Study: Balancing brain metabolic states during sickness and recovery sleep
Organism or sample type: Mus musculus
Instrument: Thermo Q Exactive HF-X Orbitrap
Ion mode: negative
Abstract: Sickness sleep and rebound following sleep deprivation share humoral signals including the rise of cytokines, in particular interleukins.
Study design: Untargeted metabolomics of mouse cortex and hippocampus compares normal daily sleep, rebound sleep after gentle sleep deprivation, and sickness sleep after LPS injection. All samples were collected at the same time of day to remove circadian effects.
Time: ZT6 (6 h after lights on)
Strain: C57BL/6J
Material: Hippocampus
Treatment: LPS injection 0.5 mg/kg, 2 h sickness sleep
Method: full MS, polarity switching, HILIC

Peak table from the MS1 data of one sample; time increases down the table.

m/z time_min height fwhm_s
128.0352 17.91 4.8e6 12
87.0450 17.91 3.2e6 14
166.9935 17.91 1.3e6 5
112.0515 17.93 2.4e6 5
96.9695 17.93 2.2e6 17
91.0220 17.95 4.6e6 14
129.0920 17.95 2.4e6 12
374.8662 17.95 5.5e5 121
115.0763 18.01 4.5e6 3
87.0450 18.01 3.1e6 5
89.0243 18.01 1.2e6 15
174.9520 18.01 1.0e6 15
91.0220 18.06 4.7e6 6
219.1752 18.06 3.1e6 9
115.0763 18.08 4.8e6 9
121.0293 18.08 4.0e6 6
166.9936 18.08 1.2e6 11
138.0195 18.10 3.5e6 9
176.9606 18.10 1.5e6 15
94.9805 18.12 4.7e6 9
101.0607 18.12 4.0e6 23
272.9240 18.12 8.0e5 135
143.1076 18.14 3.2e6 16
87.0450 18.16 3.1e6 8
171.1390 18.16 1.4e6 14
179.0559 18.16 1.1e6 19
121.0293 18.17 4.0e6 8
166.9935 18.17 1.4e6 11
358.9063 18.17 4.9e5 129
112.0515 18.19 2.8e6 20
138.0195 18.21 3.8e6 5
94.9902 18.21 2.4e6 6
219.1752 18.23 3.1e6 10
158.9502 18.23 3.6e5 148
93.0012 18.25 7.9e5 55
174.9374 18.27 7.8e5 24
87.0450 18.29 3.2e6 8
179.0559 18.29 1.3e6 6
96.9695 18.31 2.2e6 15
174.9527 18.32 7.4e5 7
219.1753 18.34 3.2e6 14
129.0919 18.34 2.5e6 12
73.0294 18.34 2.3e6 16
94.9902 18.34 2.2e6 8
166.9935 18.34 1.4e6 5
174.9364 18.34 5.1e5 6
84.0090 18.36 1.6e6 5
89.0243 18.36 1.1e6 14
216.9251 18.36 8.6e5 76
94.9805 18.38 4.5e6 15
93.0345 18.38 4.3e6 24
138.0195 18.38 3.7e6 11
143.1076 18.38 3.3e6 6
96.9695 18.38 2.2e6 6
85.0294 18.38 7.4e5 11
121.0293 18.40 4.1e6 17
214.9365 18.40 1.0e6 63
112.0515 18.42 2.8e6 11
151.0399 18.42 1.1e6 30
115.0763 18.44 5.0e6 12
94.9904 18.44 2.2e6 8
84.0090 18.44 1.5e6 5
115.0399 18.44 9.1e5 24
332.9099 18.44 3.8e5 143
196.9385 18.46 2.4e6 32
174.9519 18.46 9.6e5 23
174.9492 18.46 3.3e5 8
176.9606 18.48 1.4e6 20
143.1076 18.49 3.4e6 14
84.0090 18.49 1.5e6 20
179.0559 18.49 1.4e6 12
94.9929 18.49 5.9e5 11
87.0450 18.51 3.5e6 20
174.0408 18.53 3.4e6 34
78.9589 18.53 3.0e6 5
138.0195 18.55 3.7e6 12
219.1753 18.57 3.4e6 17
129.0920 18.57 2.4e6 16
176.9606 18.57 1.5e6 9
73.0294 18.59 2.5e6 6
174.9610 18.59 9.1e5 43
109.0406 18.59 6.3e5 42
93.0345 18.61 4.3e6 15
121.0293 18.61 4.0e6 6
78.9590 18.63 3.5e6 14
112.0515 18.63 2.7e6 8
94.9902 18.63 2.5e6 19
351.9238 18.63 8.1e5 141
102.0559 18.63 8.1e5 81
550.8426 18.63 5.3e5 78
94.9806 18.64 4.4e6 9
151.0399 18.64 1.1e6 19
112.0515 18.66 2.6e6 3
174.9520 18.68 1.2e6 17
216.9252 18.68 1.0e6 21
93.0345 18.74 4.5e6 33
121.0294 18.74 4.1e6 10
179.0559 18.74 1.6e6 23
89.0243 18.74 1.4e6 23
352.9246 18.74 8.2e5 136
174.9387 18.74 7.9e5 20
372.8902 18.74 6.1e5 138
112.0515 18.76 2.9e6 8
176.9607 18.76 1.5e6 11
174.9526 18.76 9.5e5 26
174.9376 18.76 9.0e5 24
78.9590 18.78 3.4e6 10
96.9695 18.78 2.3e6 16
109.0406 18.78 9.3e5 24
83.0250 18.78 9.1e5 6
106.0410 18.78 8.4e5 15
702.8492 18.78 6.6e5 99
102.0559 18.79 7.5e5 6
68.0141 18.79 3.6e5 5
136.0515 18.79 3.3e5 12
138.0195 18.81 3.7e6 20
143.1076 18.81 3.4e6 11
550.8301 18.81 6.0e5 103
87.0451 18.83 3.5e6 12
73.0294 18.83 2.4e6 15
234.9357 18.83 1.5e6 112
171.1390 18.83 1.5e6 7
726.7935 18.83 1.0e6 100
132.0301 18.83 5.4e5 65
96.9695 18.85 2.3e6 24
174.9520 18.85 9.7e5 18
101.0607 18.87 4.2e6 10
374.8784 18.87 1.6e6 92
548.8542 18.87 5.0e5 109
219.1753 18.89 3.4e6 15
94.9903 18.89 2.4e6 18
101.0243 18.89 7.9e5 77
112.9855 18.89 5.7e5 90
176.9607 18.91 1.4e6 9
78.9590 18.94 2.7e6 7
179.0559 18.96 1.5e6 7
94.9929 18.98 7.7e5 18
121.0294 19.00 4.0e6 12
174.9529 19.00 6.8e5 11
112.0515 19.02 2.5e6 19
196.9385 19.02 2.5e6 12
138.0195 19.06 3.6e6 8
392.8767 19.06 1.5e6 135
78.9588 19.06 1.3e6 6
94.9805 19.08 4.6e6 18
129.0920 19.08 2.5e6 25
116.9284 19.08 1.2e6 8
93.0012 19.08 9.5e5 82
94.9929 19.08 9.2e5 12
179.0560 19.10 1.7e6 43
133.0141 19.10 3.3e5 26
101.0607 19.11 4.2e6 12
174.0408 19.11 4.0e6 29
146.0457 19.11 4.1e5 87
94.9805 19.13 4.9e6 3
102.0559 19.13 8.3e5 22
96.9600 19.13 3.3e5 20
134.0471 19.15 1.4e6 33
109.0406 19.15 6.7e5 7
394.8843 19.15 4.2e5 19
234.9233 19.19 3.0e6 19
252.9339 19.19 1.3e6 20
330.9112 19.19 4.3e5 16
112.0515 19.21 2.5e6 6
219.1753 19.23 3.4e6 13
112.9855 19.23 5.7e5 6
265.1478 19.25 2.1e6 11
283.2641 19.25 1.7e6 27
166.9936 19.25 1.3e6 20
339.1996 19.25 4.0e5 11
129.0920 19.27 2.5e6 11
325.1841 19.27 8.3e5 11
311.1685 19.27 7.7e5 10
297.1527 19.27 3.3e5 11
235.1213 19.27 3.3e5 10
255.2329 19.29 2.8e6 27
112.0515 19.29 2.4e6 5
264.1604 19.29 4.3e5 15
170.9968 19.30 4.0e5 37
101.0607 19.32 4.1e6 7
78.9590 19.32 8.3e5 18
112.9855 19.32 6.7e5 10
84.0090 19.34 1.6e6 41
102.0559 19.34 8.7e5 14
205.1596 19.34 8.4e5 9
248.9732 19.36 1.3e6 9
105.9358 19.36 4.8e5 15
233.1910 19.36 4.1e5 9
121.0294 19.38 4.1e6 16
101.0607 19.40 4.1e6 10
138.0195 19.40 3.8e6 29
172.9578 19.40 7.0e5 54
73.0294 19.42 2.7e6 44
194.9057 19.51 2.5e6 33
134.0471 19.51 1.6e6 31
95.9800 19.51 4.2e5 199
116.9284 19.53 4.1e6 22
112.0515 19.53 3.4e6 8
165.0407 19.53 5.8e5 16
195.9057 19.53 3.8e5 47
96.9695 19.55 2.5e6 24
102.0559 19.55 8.6e5 8
141.0111 19.55 4.8e5 9
93.0345 19.57 4.5e6 6
116.9284 19.57 4.1e6 9
101.0607 19.57 4.1e6 8
143.1076 19.57 3.5e6 27
272.8831 19.57 4.2e5 39
166.9935 19.61 1.2e6 10
93.0345 19.63 4.5e6 21
73.0294 19.63 2.8e6 7
96.9695 19.63 2.5e6 8
117.9286 19.63 4.6e5 101
121.0294 19.65 4.2e6 18
112.0515 19.70 3.4e6 17
121.0294 19.72 4.1e6 5
102.0559 19.72 7.8e5 7
73.0294 19.74 2.8e6 14
194.9057 19.74 1.9e6 50
166.9935 19.74 1.2e6 9
179.0560 19.74 1.1e6 7
76.9700 19.74 3.9e5 54
121.0294 19.76 4.5e6 11
138.0195 19.76 3.6e6 19
87.0451 19.76 3.5e6 13
135.9450 19.76 1.4e6 188
165.0407 19.76 5.5e5 16
157.1232 19.78 4.7e6 106
101.0607 19.78 4.3e6 14
116.9284 19.78 3.9e6 14
351.3109 19.78 7.2e5 49
233.8715 19.78 6.3e5 49
129.0920 19.80 2.7e6 50
134.0473 19.80 1.3e6 6
85.0294 19.80 8.6e5 81
179.0560 19.86 1.2e6 95
143.1076 19.88 3.8e6 11
87.0451 19.88 3.6e6 10
89.0244 19.88 1.5e6 86
166.9936 19.88 1.1e6 17
93.0345 19.97 4.2e6 5
96.9695 20.01 2.4e6 6
133.0141 20.01 4.9e5 31
93.0345 20.03 4.4e6 9
143.1076 20.03 3.6e6 10
138.0195 20.03 3.6e6 10
87.0451 20.03 3.5e6 9
283.2641 20.03 2.0e6 42
84.0090 20.03 1.3e6 13
166.9936 20.03 1.2e6 8
112.0515 20.05 3.1e6 25
174.9566 20.05 8.4e5 10
78.9590 20.05 5.3e5 22
116.9284 20.07 3.6e6 13
106.0410 20.09 2.1e6 5
101.0607 20.11 4.4e6 7
165.0407 20.14 5.9e5 33
73.0294 20.16 2.7e6 7
115.0399 20.16 9.0e5 99
101.0607 20.18 4.4e6 7
87.0451 20.18 3.5e6 10
84.0090 20.20 1.2e6 16
138.0195 20.22 3.6e6 9
101.0607 20.26 4.4e6 10
143.1076 20.26 3.7e6 13
85.0294 20.26 9.4e5 33
112.9858 20.26 7.8e5 8
93.0345 20.28 4.6e6 15
138.0196 20.28 3.6e6 11
174.0406 20.28 3.1e6 10
129.0920 20.28 2.8e6 10
255.2329 20.28 2.5e6 42
151.0399 20.28 1.1e6 231
76.9700 20.28 3.4e5 21
73.0295 20.30 3.0e6 15
115.0764 20.32 5.0e6 7
166.9936 20.32 1.4e6 31
174.9565 20.32 3.7e5 16
87.0451 20.34 3.8e6 7
174.0407 20.39 3.3e6 8
121.0294 20.41 4.4e6 17
143.1076 20.41 3.7e6 8
129.0920 20.41 2.8e6 10
112.0516 20.41 2.7e6 8
133.0141 20.41 5.2e5 38
89.0244 20.43 1.2e6 6
96.9695 20.45 2.3e6 19
138.0195 20.47 3.8e6 16
84.0090 20.47 1.2e6 9
101.0607 20.49 4.3e6 15
93.0345 20.49 4.2e6 7
121.0294 20.49 4.2e6 7
112.0515 20.51 2.8e6 10
174.0407 20.56 3.3e6 16
93.0013 20.58 9.0e5 99
157.1233 20.62 4.9e6 14
93.0345 20.62 4.6e6 13
143.1076 20.62 3.8e6 16
237.1244 20.62 1.7e6 83
166.9936 20.62 1.4e6 8
165.0407 20.62 7.0e5 55
255.2329 20.64 3.0e6 24
106.0410 20.66 3.3e6 5
107.0362 20.66 3.9e5 5
132.0566 20.66 3.8e5 5
101.0607 20.68 4.5e6 5
157.1233 20.74 4.9e6 21
143.1076 20.74 3.8e6 8
138.0195 20.74 3.7e6 8
166.9936 20.74 1.3e6 10
96.9695 20.76 2.2e6 8
174.0406 20.77 3.5e6 43
112.0515 20.77 2.7e6 8
106.0410 20.79 3.9e6 8
84.0090 20.79 1.3e6 22
255.2329 20.81 3.2e6 8
129.0920 20.81 2.8e6 22
116.9284 20.81 2.7e6 35
107.0362 20.81 6.7e5 8
132.0566 20.81 5.1e5 8
163.0621 20.81 3.2e5 9
115.0764 20.85 4.9e6 8
80.9651 20.85 7.1e5 7
101.0607 20.89 4.6e6 15
121.0294 20.91 4.6e6 14
87.0451 20.91 3.8e6 8
129.0920 20.91 2.7e6 13
85.0294 20.93 1.1e6 34
106.0410 20.95 4.5e6 5
107.0362 20.95 5.4e5 5
78.9590 20.95 5.2e5 46
91.0300 20.95 4.9e5 6
132.0566 20.95 4.4e5 6
120.0566 20.95 3.2e5 5
148.0515 20.95 3.2e5 5
93.0345 20.97 4.5e6 7
101.0607 20.97 4.5e6 7
219.1753 20.97 3.7e6 77
112.0515 20.97 2.4e6 17
96.9695 20.97 2.2e6 9
171.1390 20.97 1.8e6 135
73.0294 20.98 2.9e6 21
143.1076 21.00 3.8e6 13
138.0195 21.02 3.5e6 13
83.0250 21.06 1.0e6 24
126.0308 21.06 9.7e5 93
138.0195 21.08 3.6e6 6
101.0608 21.16 4.5e6 7
255.2329 21.16 3.2e6 38
283.2641 21.16 2.2e6 70
84.0090 21.16 1.3e6 25
93.0345 21.19 4.7e6 15
121.0294 21.19 4.7e6 15
87.0451 21.19 3.9e6 25
96.9695 21.19 2.3e6 27
166.9936 21.19 1.4e6 23
85.0294 21.19 1.2e6 26
112.9858 21.19 8.2e5 10
89.0244 21.21 1.3e6 68
101.0243 21.21 6.6e5 163
163.0625 21.25 3.6e5 18
121.0293 21.31 4.5e6 9
106.0409 21.37 3.6e6 9
84.0090 21.37 1.2e6 7
93.0012 21.37 9.4e5 7
101.0607 21.38 4.6e6 11
143.1076 21.38 3.8e6 19
116.9284 21.38 1.8e6 6
166.9935 21.38 1.4e6 17
112.0515 21.40 3.0e6 21
237.1244 21.40 2.1e6 43
93.0345 21.48 4.5e6 8
116.9284 21.52 1.9e6 27
93.0013 21.52 8.7e5 13
101.0607 21.54 4.7e6 17
87.0451 21.54 3.9e6 14
85.0294 21.54 1.2e6 9
126.0308 21.54 1.1e6 33
138.0195 21.56 3.7e6 17
96.9695 21.56 2.3e6 18
84.0090 21.56 1.3e6 19
157.0868 21.56 3.4e5 346
109.0406 21.58 1.0e6 26
107.0362 21.58 6.3e5 17
136.0515 21.58 3.5e5 18
145.0519 21.58 3.2e5 19
179.0560 21.59 8.4e5 226
93.0345 21.61 4.8e6 10
73.0294 21.61 3.1e6 22
129.0920 21.61 2.8e6 32
85.0295 21.61 1.2e6 10
112.9855 21.61 9.6e5 56
174.0406 21.63 3.2e6 19
165.0407 21.63 6.2e5 31
115.0764 21.65 5.0e6 6
143.1076 21.69 3.9e6 17
112.0516 21.69 2.3e6 10
255.2329 21.71 3.3e6 18
132.0566 21.73 6.1e5 14
91.0301 21.73 5.7e5 18
